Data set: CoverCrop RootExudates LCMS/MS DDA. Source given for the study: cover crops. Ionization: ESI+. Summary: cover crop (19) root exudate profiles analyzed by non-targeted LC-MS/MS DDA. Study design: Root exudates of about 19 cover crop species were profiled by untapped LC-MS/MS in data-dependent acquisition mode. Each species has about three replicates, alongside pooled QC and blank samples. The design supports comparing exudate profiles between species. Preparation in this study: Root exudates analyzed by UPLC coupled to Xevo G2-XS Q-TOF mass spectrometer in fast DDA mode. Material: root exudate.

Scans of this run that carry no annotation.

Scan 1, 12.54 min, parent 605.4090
mz = { 605.4070, 172.1071, 319.2110, 283.0840, 359.1638, 231.1019, 571.4873, 110.0988, 278.1835, 394.0321, 506.2246, 364.2810, 86.0733, 265.0457, 329.1965, 332.1443, 350.3001, 381.2207, 109.1020, 123.0971, 290.9679, 341.0509, 351.2803, 359.2475, 379.2082, 438.2566, 347.0833, 495.2775 };
intensity = { 100, 7, 6, 5, 5, 4, 4, 4, 4, 4, 4, 3, 3, 3, 3, 3, 3, 3, 3, 3, 3, 3, 3, 3, 3, 3, 3, 3 };

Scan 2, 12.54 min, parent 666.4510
mz = { 483.4582, 534.3106, 649.3890, 376.3034, 507.7204, 311.2997, 497.3953, 147.0817, 341.1726, 645.7402, 555.3652, 210.1574, 606.4493, 509.4179, 493.0579, 538.3811, 568.0704, 591.1825, 625.4694, 101.0654, 404.1198, 333.1811, 387.2292, 522.4213, 572.5228, 584.9140 };
intensity = { 100, 100, 86, 79, 79, 74, 71, 69, 69, 69, 64, 62, 59, 57, 55, 55, 55, 55, 52, 50, 50, 48, 48, 48, 48, 48 };

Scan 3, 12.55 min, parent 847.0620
mz = { 847.0652, 783.5118, 838.5246, 283.2734, 523.3940, 426.0838, 723.4824, 801.6257, 703.4461, 405.3262, 233.2213, 820.4849, 831.6051, 702.4183, 584.8920, 657.4641, 145.1068, 517.8066, 830.0342, 689.4994, 659.7422, 414.3977, 586.7196, 753.9632, 832.3115, 511.3329, 543.4682, 657.4372 };
intensity = { 100, 10, 9, 8, 7, 6, 6, 6, 5, 5, 5, 5, 4, 4, 4, 4, 4, 4, 4, 4, 4, 3, 3, 3, 3, 3, 3, 3 };

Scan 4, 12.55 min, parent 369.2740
mz = { 249.1552, 369.2732, 352.2934, 138.1464, 352.4063, 263.1599, 264.1681, 288.2068, 181.0744, 217.0895, 143.0868, 182.1573, 335.2089, 253.1396, 276.1152, 351.2082, 163.1085, 179.1696, 219.1355, 83.0872, 192.0423, 226.1567, 237.0854, 257.2139, 328.2338, 341.0423, 133.1035, 179.0784 };
intensity = { 100, 88, 67, 61, 52, 50, 45, 45, 44, 44, 42, 42, 41, 38, 35, 35, 32, 32, 32, 30, 30, 30, 30, 30, 30, 30, 29, 29 };

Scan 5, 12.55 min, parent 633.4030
mz = { 320.1899, 592.3911, 452.1701, 233.0721, 81.0392, 323.1252, 537.8143, 584.3864, 129.0898, 212.1249, 101.0597, 606.0452, 186.1226, 456.0653, 329.0086, 443.2965, 627.7540, 261.1111, 518.3153, 598.4736, 221.2283, 309.1272, 386.1945, 560.8603, 619.5526, 621.4619, 217.1904, 257.2481 };
intensity = { 100, 59, 52, 51, 48, 43, 40, 40, 38, 38, 35, 35, 33, 32, 29, 29, 29, 28, 28, 27, 26, 26, 26, 26, 26, 26, 24, 24 };

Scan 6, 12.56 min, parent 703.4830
mz = { 492.8978, 335.8882, 509.4882, 405.3404, 161.1180, 622.3193, 468.8607, 427.2601, 531.4041, 616.0573, 202.1004, 445.2780, 215.1374, 183.2162, 353.2119, 215.1447, 214.1317, 667.2680, 524.3318, 175.1270, 347.2013, 409.2270, 662.3222, 649.4821, 695.4631, 504.2967, 519.3182, 107.0858 };
intensity = { 100, 81, 78, 71, 67, 66, 64, 62, 62, 60, 59, 57, 48, 47, 47, 47, 45, 45, 43, 41, 41, 41, 41, 40, 40, 38, 38, 36 };

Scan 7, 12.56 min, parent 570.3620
mz = { 371.2338, 133.0874, 541.2875, 221.0230, 175.0961, 553.4576, 170.1251, 238.1872, 504.8303, 345.2542, 510.4741, 566.2172, 89.0657, 454.2751, 483.0696, 87.0478, 222.1422, 535.3427, 179.1202, 200.1379, 223.9021, 265.1900, 276.1765, 386.9655, 396.1190, 449.3559, 253.3018, 371.0333 };
intensity = { 100, 32, 28, 27, 26, 26, 25, 23, 22, 21, 21, 21, 20, 20, 20, 19, 19, 19, 18, 17, 17, 17, 17, 17, 17, 17, 16, 16 };

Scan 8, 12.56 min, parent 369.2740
mz = { 201.1680, 121.0635, 323.1801, 284.1509, 137.0612, 158.9673, 236.1356, 263.1641, 235.1354, 145.0984, 135.1243, 149.0560, 189.1278, 279.1129, 351.2222, 166.0969, 221.1060, 77.0414, 91.0558, 155.1062, 267.1728, 121.0971, 125.0173, 245.1090, 254.1144, 300.2621 };
intensity = { 100, 67, 63, 60, 58, 58, 58, 58, 56, 53, 51, 49, 49, 49, 49, 46, 46, 44, 44, 44, 44, 42, 42, 42, 42, 42 };

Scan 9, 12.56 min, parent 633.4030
mz = { 569.3594, 233.8271, 193.1404, 387.0862, 143.1088, 605.4055, 512.3195, 311.9019, 320.1838, 333.1563, 393.2151, 112.1013, 545.4760, 441.0000, 497.7230, 533.2257, 591.3852, 291.1034, 326.6997, 429.2832, 631.5430, 459.8094, 575.1536, 612.8871, 186.1222, 239.1415, 266.7758, 500.9926 };
intensity = { 100, 89, 80, 73, 61, 59, 55, 53, 51, 41, 40, 37, 35, 35, 33, 33, 33, 32, 32, 32, 32, 31, 31, 31, 29, 29, 29, 29 };

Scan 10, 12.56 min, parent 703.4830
mz = { 510.4864, 586.3945, 602.0619, 541.3351, 244.1758, 611.1473, 684.1026, 684.7795, 563.5168, 101.1018, 619.9597, 259.0909, 563.3938, 628.3741, 389.2536, 429.7758, 154.0251, 422.3904, 599.2861, 514.7249, 676.3783, 701.0396, 692.4733, 699.4617 };
intensity = { 100, 56, 40, 38, 36, 30, 30, 30, 25, 25, 25, 21, 21, 21, 20, 20, 19, 19, 19, 18, 18, 18, 17, 17 };

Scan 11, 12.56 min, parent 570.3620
mz = { 221.1395, 570.3543, 439.2651, 372.1862, 299.1756, 177.1102, 260.1380, 322.7165, 312.3028, 328.2074, 321.1216, 475.7779, 554.3522, 154.1282, 240.8967, 527.2443, 552.4461, 303.1992, 482.2964, 211.0098, 373.1438, 507.3534, 142.1260, 313.2802, 525.4099, 133.0858, 260.3065, 424.2766 };
intensity = { 100, 94, 90, 59, 57, 54, 49, 48, 38, 38, 35, 35, 35, 34, 34, 34, 34, 33, 33, 30, 30, 30, 29, 29, 29, 27, 27, 27 };

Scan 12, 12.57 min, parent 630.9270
mz = { 117.0947, 157.1308, 616.3817, 505.3657, 158.1272, 181.1861, 590.9980, 431.2647, 613.3704, 144.1041, 594.3914, 485.2957, 533.3248, 337.1211, 140.0691, 142.0932, 482.2407, 167.1467, 500.2996, 563.3753, 604.3023, 215.1499, 547.9929, 591.3174, 118.0977, 375.2181, 424.2817, 455.0905 };
intensity = { 100, 52, 50, 40, 35, 35, 35, 30, 30, 27, 26, 23, 23, 22, 21, 21, 20, 19, 19, 19, 19, 19, 19, 19, 18, 18, 18, 18 };

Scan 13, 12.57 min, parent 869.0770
mz = { 869.0711, 638.9370, 419.0009, 699.4613, 826.6390, 570.7406, 823.6143, 835.3923, 767.9790, 867.3253, 739.4881, 797.8345, 840.0511, 846.8731, 854.9220, 175.1300, 395.2785, 711.4456, 713.1276, 698.4693, 768.4156, 777.5510, 400.2266, 503.0047, 718.4291, 745.1165 };
intensity = { 100, 12, 8, 8, 8, 8, 7, 6, 5, 5, 5, 4, 4, 4, 4, 4, 4, 4, 4, 4, 4, 4, 4, 4, 4, 4 };

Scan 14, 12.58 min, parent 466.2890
mz = { 425.2877, 425.3300, 425.3044, 299.1834, 282.9963, 427.2935, 187.1595, 368.1977, 328.0675, 343.0976, 107.0528, 343.1868, 238.9896, 425.2592, 337.1511, 353.2343, 172.9874, 217.1997, 405.7193, 215.1472, 235.0521, 260.2437, 315.1945, 333.9095, 422.0544 };
intensity = { 100, 55, 37, 34, 33, 33, 31, 31, 28, 28, 27, 27, 26, 26, 25, 22, 21, 21, 21, 20, 20, 20, 20, 20, 20 };

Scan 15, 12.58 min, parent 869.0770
mz = { 869.0747, 689.4229, 463.2887, 734.5243, 749.5946, 725.6014, 860.9111, 426.1703, 708.3074, 251.0840, 535.1964, 828.9813, 454.2726, 632.1404, 787.9548, 590.4809, 796.5381, 271.1598, 565.4865, 821.5717, 860.0168 };
intensity = { 100, 7, 6, 5, 4, 4, 4, 4, 3, 3, 3, 3, 3, 3, 3, 3, 3, 2, 2, 2, 2 };

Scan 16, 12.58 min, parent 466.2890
mz = { 425.2937, 451.8567, 466.2895, 247.2561, 242.0923, 426.2803, 213.0509, 218.1979, 310.2561, 212.2361, 334.8314, 195.1085, 121.0402, 325.1249, 385.1662, 339.1932, 410.2735, 431.3449, 365.2208 };
intensity = { 100, 93, 91, 86, 54, 51, 33, 32, 29, 28, 28, 27, 24, 24, 24, 22, 22, 22, 21 };

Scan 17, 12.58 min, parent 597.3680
mz = { 133.0839, 59.0499, 341.2627, 550.3805, 232.1361, 574.3961, 542.6881, 110.1023, 395.3044, 540.3205, 592.7022, 464.6773, 137.1319, 273.1577, 571.6280, 397.2171, 479.2784, 547.7554, 284.1259, 111.0416, 453.2741, 157.1246, 239.1470, 321.3186, 324.2961, 393.2146, 523.8839, 570.3284 };
intensity = { 100, 82, 75, 70, 65, 56, 54, 53, 53, 51, 51, 46, 44, 44, 44, 42, 40, 40, 39, 37, 37, 35, 35, 35, 35, 35, 35, 35 };

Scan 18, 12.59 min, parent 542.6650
mz = { 260.2474, 445.2627, 458.2449, 532.4487, 524.3726, 241.1570, 506.4064, 325.9019, 403.2975, 327.1793, 456.2347, 457.1793, 147.0017, 505.4183, 101.0597, 189.1285, 322.7137, 371.2297, 496.3233, 82.9506, 322.0066, 335.1494, 352.0092, 370.1666, 395.3054, 482.4119, 525.2247 };
intensity = { 100, 97, 97, 78, 76, 68, 68, 65, 65, 62, 62, 59, 57, 57, 54, 54, 54, 54, 54, 49, 49, 49, 49, 49, 49, 49, 49 };

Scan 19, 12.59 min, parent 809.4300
mz = { 809.4365, 758.8561, 357.6533, 761.0727, 751.3662, 715.4230, 117.0982, 250.0732, 725.4586, 483.1728, 552.8677, 791.5818, 131.0706, 352.9048, 124.0434, 528.4950, 599.7294, 483.3762, 740.4200, 769.4927, 582.2896, 729.4944, 616.5913, 751.5370, 769.3491, 287.0466, 524.6046, 726.3240 };
intensity = { 100, 5, 4, 4, 3, 3, 2, 2, 2, 2, 2, 2, 2, 2, 2, 2, 2, 2, 2, 2, 2, 2, 2, 2, 2, 2, 2, 2 };

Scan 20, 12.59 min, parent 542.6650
mz = { 255.1169, 484.2887, 299.0787, 175.0794, 376.3118, 473.7919, 461.3001, 511.7674, 462.3601, 80.9479, 412.1681, 507.2645, 451.3247, 82.9522, 259.1012, 265.1777, 440.7621, 475.0492, 497.2937, 497.3887, 304.9510, 463.8826, 468.8311 };
intensity = { 100, 92, 90, 72, 60, 60, 56, 52, 50, 48, 48, 46, 42, 40, 40, 40, 40, 40, 40, 40, 38, 38, 38 };

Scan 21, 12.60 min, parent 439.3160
mz = { 203.1566, 399.3088, 271.1826, 357.1467, 81.0695, 233.1049, 399.2530, 323.0930, 301.1692, 399.3308, 211.0947, 200.2114, 347.1278, 358.1707, 254.2172, 159.0888, 400.2512, 197.1065, 421.3557, 389.3352, 141.1044, 183.1246, 248.1619, 173.1004, 397.3599, 227.1844, 179.1790, 288.0875 };
intensity = { 100, 97, 93, 93, 88, 86, 70, 68, 62, 62, 55, 51, 51, 46, 41, 39, 39, 38, 38, 36, 35, 35, 35, 33, 33, 32, 30, 30 };

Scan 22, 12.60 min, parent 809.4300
mz = { 809.4280, 568.2278, 698.9720, 666.4359, 101.0551, 556.8651, 728.0208, 773.7447, 800.4873, 776.9617, 658.7213, 724.4642, 112.0868, 203.1674, 263.1561, 627.1340, 575.0096, 684.7637, 795.5015, 282.8378, 688.8838, 743.4501, 117.0866, 210.1448, 460.3551, 465.1174 };
intensity = { 100, 6, 6, 4, 4, 4, 3, 3, 3, 3, 3, 3, 3, 3, 3, 3, 2, 2, 2, 2, 2, 2, 2, 2, 2, 2 };

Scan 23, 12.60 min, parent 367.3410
mz = { 285.2921, 242.2868, 282.2151, 233.1648, 286.3026, 100.1194, 237.1841, 139.0903, 151.0812, 237.0694, 121.1092, 192.1182, 303.1721, 309.1637, 256.1491, 350.3140, 161.0613, 175.1212, 315.3132, 163.1599, 279.1224, 135.1181, 201.1511, 209.1228, 339.2486, 106.0423, 109.0285, 286.2811 };
intensity = { 100, 41, 21, 14, 12, 9, 8, 7, 7, 7, 7, 7, 7, 7, 6, 6, 6, 6, 6, 5, 5, 5, 5, 5, 5, 5, 4, 4 };

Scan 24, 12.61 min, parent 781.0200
mz = { 781.0242, 540.2924, 718.1309, 519.5986, 667.6995, 641.4680, 439.7971, 636.3489, 585.2656, 721.4943, 542.4506, 572.9507, 723.9833, 193.1451, 420.3069, 763.5739, 651.3246, 443.3307, 693.9742, 217.1816, 452.4251, 567.4130, 764.5069, 773.4486, 392.3112, 453.3504, 201.1051, 232.1522 };
intensity = { 100, 3, 2, 2, 2, 2, 1, 1, 1, 1, 1, 1, 1, 1, 1, 1, 1, 1, 1, 1, 1, 1, 1, 1, 1, 1, 1, 1 };

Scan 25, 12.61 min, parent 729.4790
mz = { 557.3282, 561.3663, 113.0650, 175.1375, 400.0390, 416.2579, 165.0960, 421.1014, 684.2994, 178.1877, 228.1512, 700.3011, 707.4608, 89.0571, 589.5159, 423.3206, 579.0457, 168.0619, 279.2293, 474.3016, 101.0560, 516.8358, 543.1923, 353.1188, 415.2580, 444.9213, 718.8193 };
intensity = { 100, 70, 50, 50, 49, 42, 41, 41, 39, 38, 38, 34, 34, 32, 32, 31, 31, 30, 30, 30, 28, 28, 28, 27, 27, 27, 27 };

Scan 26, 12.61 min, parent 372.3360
mz = { 267.0021, 268.0065, 355.0650, 184.1403, 355.0874, 73.0440, 308.0842, 202.1682, 219.1139, 192.1763, 200.0098, 340.0421, 356.2713, 110.1038, 277.2279, 366.2344, 348.0323, 245.2314, 176.1049, 331.1090, 74.0467, 258.8365, 62.9870, 175.0034, 233.0623, 247.1112, 257.9636, 269.0056 };
intensity = { 100, 34, 26, 19, 16, 14, 14, 13, 10, 10, 9, 9, 8, 8, 8, 7, 7, 7, 6, 6, 6, 6, 6, 6, 6, 6, 6, 6 };

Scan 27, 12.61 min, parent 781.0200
mz = { 781.0196, 493.2388, 444.4331, 713.5223, 640.1477, 716.9639, 665.8846, 657.3905, 532.8874, 178.1067, 570.4267, 685.6313, 745.9257, 290.9212, 694.4536, 663.2537, 668.4487, 698.3931, 700.3439, 242.2021, 535.3101, 639.3342, 698.5126, 177.0156, 458.1615, 476.2333, 597.6535, 721.4667 };
intensity = { 100, 2, 2, 2, 2, 2, 1, 1, 1, 1, 1, 1, 1, 1, 1, 1, 1, 1, 1, 1, 1, 1, 1, 1, 1, 1, 1, 1 };

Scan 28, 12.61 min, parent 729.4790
mz = { 729.4840, 629.8701, 101.0639, 232.1299, 347.2050, 589.4968, 417.2665, 696.0421, 297.1737, 715.4481, 279.1737, 377.2086, 503.3191, 670.3904, 261.2122, 671.4126, 382.0857, 549.3548, 599.4374, 193.1302, 288.9717, 303.1499, 574.4648, 103.0768, 203.1694, 535.4521, 185.1188, 386.7468 };
intensity = { 100, 6, 6, 5, 5, 5, 5, 5, 5, 5, 4, 4, 4, 4, 4, 4, 3, 3, 3, 3, 3, 3, 3, 3, 3, 3, 3, 3 };

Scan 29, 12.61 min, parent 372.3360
mz = { 267.0005, 73.0458, 268.0045, 267.0180, 269.0090, 170.1073, 355.0672, 138.9094, 270.0670, 356.2672, 204.1032, 248.9902, 341.0238, 201.0731, 356.2458, 224.0326, 123.0813, 332.2578, 215.1057, 281.0463, 69.0668, 188.0323, 228.0854, 239.1064, 195.0963, 287.0917, 355.0824, 208.0354 };
intensity = { 100, 22, 20, 17, 15, 13, 8, 8, 6, 6, 5, 5, 5, 5, 5, 5, 4, 4, 4, 4, 4, 4, 4, 4, 4, 4, 4, 4 };

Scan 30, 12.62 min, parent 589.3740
mz = { 475.3093, 378.2579, 469.8883, 424.5190, 526.6682, 171.0901, 496.3078, 157.0447, 265.2791, 508.8581, 440.2854, 572.4157, 456.2271, 334.0306, 347.3278, 360.1566, 473.8102, 549.3659, 101.0584, 526.3871, 144.0744, 347.0838, 372.2545, 527.2382, 542.3327, 202.1534 };
intensity = { 100, 98, 87, 85, 83, 74, 67, 59, 59, 57, 54, 54, 52, 50, 50, 50, 50, 50, 48, 48, 46, 46, 46, 46, 46, 43 };

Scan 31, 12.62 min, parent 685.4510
mz = { 685.4425, 545.4598, 164.0103, 187.1157, 176.1350, 117.0945, 569.1495, 131.0705, 315.0669, 652.9895, 398.2208, 457.2267, 650.4104, 233.1730, 518.1313, 667.4369, 557.3746, 603.9826, 680.8004, 150.0570, 356.2997, 470.9454, 495.3374, 674.2793, 232.1427, 489.7888, 591.3553, 208.1220 };
intensity = { 100, 7, 5, 4, 4, 4, 4, 3, 3, 3, 3, 3, 3, 3, 3, 3, 2, 2, 2, 2, 2, 2, 2, 2, 2, 2, 2, 2 };

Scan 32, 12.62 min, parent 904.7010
mz = { 173.1557, 231.1951, 115.1150, 830.8362, 175.1286, 279.0863, 231.1552, 115.0812, 537.8302, 663.4707, 783.5582, 347.2915, 858.1949, 403.2445, 838.3819, 174.1553, 155.1047, 656.4029, 797.3989, 448.2043, 463.3409, 636.2856, 887.0700, 117.0910, 331.2368, 869.4729, 116.1182, 233.1738 };
intensity = { 100, 99, 36, 24, 22, 21, 19, 17, 15, 15, 15, 13, 13, 11, 11, 10, 10, 10, 10, 9, 9, 9, 9, 9, 9, 9, 8, 8 };

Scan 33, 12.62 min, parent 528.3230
mz = { 384.3888, 510.4410, 500.2554, 510.4647, 367.0802, 511.4477, 478.3293, 501.2968, 327.2158, 337.0478, 446.2332, 343.0577, 109.0659, 403.1445, 511.4248, 225.9423, 483.4656, 128.0786, 273.1819, 352.0495, 472.3141, 252.0069, 378.2339, 510.3777, 215.1081, 306.1753, 365.1204, 500.2843 };
intensity = { 100, 100, 82, 76, 68, 57, 53, 51, 41, 41, 39, 38, 37, 37, 36, 33, 33, 32, 32, 32, 32, 30, 30, 29, 28, 28, 28, 28 };

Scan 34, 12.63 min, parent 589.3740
mz = { 437.1274, 405.1966, 188.1034, 537.7225, 111.0871, 125.0639, 177.0338, 353.0812, 527.5948, 522.3796, 549.2588, 578.3187, 352.1734, 144.9574, 246.9905, 334.9578, 386.1917, 396.9642, 489.2326, 575.0709 };
intensity = { 100, 83, 74, 74, 64, 64, 64, 64, 53, 51, 49, 49, 47, 45, 43, 43, 43, 43, 43, 40 };

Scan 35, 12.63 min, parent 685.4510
mz = { 685.4488, 523.4932, 429.2671, 545.4446, 413.3823, 164.0122, 501.3338, 585.5705, 642.9586, 532.7847, 620.3488, 322.2249, 551.3658, 321.2421, 478.1206, 459.2882, 287.1033, 613.2961, 385.1905, 417.3238, 143.1068, 421.2321, 537.2811, 625.4238, 643.4435, 661.9206, 257.1082, 369.2315 };
intensity = { 100, 7, 5, 4, 4, 4, 3, 3, 3, 3, 3, 2, 2, 2, 2, 2, 2, 2, 2, 2, 2, 2, 2, 2, 2, 2, 2, 2 };

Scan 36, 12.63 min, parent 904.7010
mz = { 904.6899, 173.1543, 231.1932, 173.1644, 634.4600, 794.7165, 322.1975, 896.6408, 175.1400, 239.8642, 768.4659, 786.2075, 262.1469, 640.6400, 251.2471, 289.2242, 174.1557, 467.3680, 115.1165, 309.2375, 887.6719, 633.0060, 433.2844, 524.4043, 633.8727, 232.2062, 663.4616, 878.5825 };
intensity = { 100, 76, 43, 34, 18, 16, 15, 15, 14, 12, 11, 10, 10, 10, 9, 9, 9, 9, 8, 8, 8, 8, 8, 8, 8, 7, 7, 7 };

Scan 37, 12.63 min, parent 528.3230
mz = { 510.4470, 446.2509, 177.1646, 402.3191, 80.9456, 387.3168, 203.0697, 475.4232, 209.1191, 500.2685, 279.2737, 162.1134, 234.8942, 249.0686, 363.2080, 401.0626, 500.3005, 143.9156, 219.0914, 238.2382, 250.1760, 261.2204, 260.1029, 511.3229 };
intensity = { 100, 45, 41, 41, 37, 37, 31, 24, 23, 23, 22, 21, 20, 19, 19, 19, 19, 18, 18, 18, 18, 18, 17, 17 };

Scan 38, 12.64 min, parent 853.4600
mz = { 853.4484, 575.9807, 729.1003, 285.1879, 807.1719, 835.4009, 570.6573, 769.7163, 726.4299, 315.1043, 416.0561, 584.9351, 751.3253, 621.5208, 717.8789, 836.4603, 567.4023, 598.9720, 707.9488, 324.7893, 563.0838, 566.8918, 575.3553, 184.0732, 235.1650, 639.1411, 667.3672, 725.3776 };
intensity = { 100, 24, 18, 13, 13, 11, 10, 10, 9, 8, 8, 8, 8, 7, 7, 7, 7, 7, 7, 7, 7, 7, 7, 6, 6, 6, 6, 6 };

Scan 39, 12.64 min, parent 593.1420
mz = { 355.0658, 355.0793, 267.0060, 281.0510, 356.0727, 221.0818, 147.0644, 356.0899, 455.0283, 188.1504, 266.9942, 334.1440, 267.0147, 101.0661, 356.0628, 429.2851, 297.0980, 379.1604, 281.2988, 157.1290, 496.3767, 243.1109, 547.3568, 375.0580, 550.3903, 552.2333, 362.1799, 397.8830 };
intensity = { 100, 87, 44, 24, 21, 18, 18, 17, 16, 16, 15, 14, 14, 13, 13, 12, 11, 11, 10, 10, 9, 8, 8, 8, 8, 8, 7, 7 };

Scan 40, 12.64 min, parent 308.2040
mz = { 267.0025, 210.1322, 250.9576, 268.0176, 250.9877, 268.0082, 251.9725, 250.9730, 174.0209, 291.1332, 111.0830, 196.1337, 127.0741, 199.0896, 107.9689, 121.0652, 280.1768, 92.0570, 237.1474, 263.1651, 268.9955, 79.0557, 197.1670, 205.0880 };
intensity = { 100, 21, 21, 20, 12, 11, 11, 11, 9, 8, 6, 6, 6, 6, 6, 6, 6, 6, 5, 5, 5, 5, 5, 5 };

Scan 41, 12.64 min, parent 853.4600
mz = { 853.4596, 495.3751, 175.1409, 649.3568, 693.3556, 677.3784, 355.1761, 590.0712, 371.0969, 825.5104, 655.0950, 830.0090, 409.2296, 519.2003, 590.4182, 801.4890, 200.1391, 557.4099, 732.8025, 742.5605, 746.9344, 814.4365 };
intensity = { 100, 6, 6, 6, 5, 4, 4, 4, 4, 4, 4, 4, 3, 3, 3, 3, 3, 3, 3, 3, 3, 3 };

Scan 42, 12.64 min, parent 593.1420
mz = { 355.0737, 221.0867, 266.9951, 281.0497, 438.9935, 281.0653, 282.0562, 432.9662, 267.9987, 504.3386, 401.9880, 147.0646, 142.1213, 230.1641, 283.0663, 579.0354, 567.8678, 389.2595, 339.0457, 165.1146, 147.0770, 375.2170, 494.4777, 322.0718, 471.2743, 197.0814, 387.2332, 463.8557 };
intensity = { 100, 20, 16, 15, 12, 12, 11, 9, 9, 7, 7, 7, 6, 6, 5, 5, 5, 5, 5, 5, 4, 4, 4, 4, 4, 4, 4, 4 };

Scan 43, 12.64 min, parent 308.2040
mz = { 267.0038, 250.9672, 250.9777, 250.1156, 268.0002, 98.9856, 268.9778, 228.0845, 149.1240, 85.1005, 223.1397, 164.9314, 222.9402, 263.0803, 122.1050, 133.1043, 210.1346, 252.1735, 207.0291, 207.1045, 251.1225, 251.9663, 169.9919, 174.0546, 208.1181, 171.0240, 213.0655, 248.9919 };
intensity = { 100, 39, 28, 25, 18, 18, 15, 12, 11, 10, 10, 10, 10, 10, 9, 8, 8, 8, 8, 8, 8, 8, 7, 7, 7, 7, 7, 7 };

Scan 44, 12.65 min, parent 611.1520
mz = { 355.0774, 539.9847, 579.9117, 283.2682, 606.0648, 211.0015, 357.0757, 455.7183, 600.3597, 439.7183, 571.2476, 355.0561, 352.3185, 362.2126, 409.1201, 593.2899, 131.0861, 241.8579, 554.8585, 566.3798, 107.0888, 421.2631, 438.3492, 187.1108, 295.2206, 435.0780, 461.2467, 506.3446 };
intensity = { 100, 57, 26, 26, 26, 25, 23, 21, 20, 19, 18, 17, 16, 15, 15, 15, 14, 14, 14, 14, 13, 13, 13, 13, 13, 13, 13, 13 };

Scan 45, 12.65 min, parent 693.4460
mz = { 271.1638, 670.4579, 115.0809, 661.9694, 564.4290, 189.0292, 677.4949, 306.0815, 399.7590, 468.3228, 635.1417, 665.4462, 579.3852, 622.4495, 350.2383, 666.4785, 61.0427, 157.0794, 561.3109, 635.1623, 634.8812, 636.1724, 537.7896, 89.0600, 547.3519, 126.1008, 336.3241 };
intensity = { 100, 88, 66, 61, 59, 58, 58, 56, 56, 56, 51, 47, 46, 46, 44, 42, 41, 41, 41, 41, 39, 39, 37, 36, 36, 34, 34 };

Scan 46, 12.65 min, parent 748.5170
mz = { 533.2439, 194.1200, 133.0864, 672.2182, 612.3845, 592.1016, 284.2210, 225.2539, 279.1790, 389.2830, 436.9176, 659.4462, 481.3937, 547.3055, 385.2317, 73.0726, 217.1273, 233.1748, 247.1305, 461.0493, 544.7958, 152.8807, 163.1035, 714.4832, 173.1165, 223.1377, 436.9722, 702.5301 };
intensity = { 100, 84, 71, 71, 59, 55, 53, 49, 47, 47, 47, 47, 45, 45, 43, 41, 41, 41, 41, 41, 41, 39, 39, 39, 37, 37, 37, 37 };

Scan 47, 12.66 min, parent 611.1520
mz = { 567.4666, 576.4037, 287.0367, 413.2509, 511.3962, 526.0259, 223.0754, 401.8065, 599.9223, 381.3040, 228.1333, 281.0555, 282.0496, 315.1987, 338.9406, 608.4230, 102.0670, 177.1067, 322.2435, 504.3463, 535.7590, 565.4219, 192.0808 };
intensity = { 100, 72, 68, 61, 59, 54, 52, 52, 52, 50, 44, 44, 44, 44, 44, 41, 37, 37, 37, 37, 37, 37, 33 };

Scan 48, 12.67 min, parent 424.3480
mz = { 210.1485, 128.0705, 111.0449, 111.0589, 128.0766, 211.1563, 363.0786, 110.0653, 82.0624, 182.1507, 269.1756, 100.1120, 100.0762, 129.0522, 385.1817, 389.2290, 356.9959, 407.2712, 105.9429, 239.1465, 382.1753, 84.0847, 163.1118, 201.1671, 207.1010, 293.0152, 341.2649, 384.3028 };
intensity = { 100, 66, 43, 20, 17, 16, 14, 12, 11, 11, 10, 9, 8, 7, 7, 6, 6, 6, 6, 6, 6, 5, 5, 5, 5, 5, 5, 5 };

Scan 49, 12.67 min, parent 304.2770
mz = { 136.1316, 108.0906, 79.0545, 121.1031, 122.1084, 149.1397, 164.1473, 107.0856, 277.0890, 91.0532, 131.0812, 178.1631, 234.1343, 135.1102, 80.0583, 67.0551, 123.1211, 93.0675, 67.0588, 69.0748, 129.0642, 194.1246, 263.1231, 219.0983, 163.1510, 173.0853, 193.1761, 246.2127 };
intensity = { 100, 90, 85, 77, 76, 73, 72, 51, 49, 48, 48, 45, 41, 41, 40, 39, 39, 37, 36, 35, 34, 34, 33, 32, 30, 30, 30, 30 };

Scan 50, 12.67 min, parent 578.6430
mz = { 225.1076, 487.2819, 345.0318, 506.3311, 280.2281, 537.4403, 326.3737, 372.2350, 329.1687, 560.3045, 561.3996, 245.1105, 336.2527, 431.3153, 301.0760, 315.1848, 387.1820, 298.2657, 537.2906, 537.3096, 538.3593, 128.9445, 285.2124, 538.3300 };
intensity = { 100, 85, 82, 80, 74, 74, 72, 69, 67, 64, 64, 59, 59, 59, 56, 54, 54, 51, 51, 51, 51, 49, 49, 49 };

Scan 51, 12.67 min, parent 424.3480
mz = { 210.1465, 128.0691, 111.0474, 182.1515, 182.1579, 210.1577, 100.0833, 365.2273, 123.0807, 141.0967, 281.1446, 110.0595, 133.1032, 250.0835, 375.1854, 327.1339, 256.2608, 258.1584, 407.1392, 183.1592, 298.1026, 384.2876, 239.1607, 365.2865, 367.1835, 225.0673, 247.2462, 298.2958 };
intensity = { 100, 60, 54, 26, 24, 21, 18, 15, 14, 12, 12, 8, 8, 8, 8, 8, 7, 7, 7, 7, 7, 7, 7, 7, 7, 6, 6, 6 };
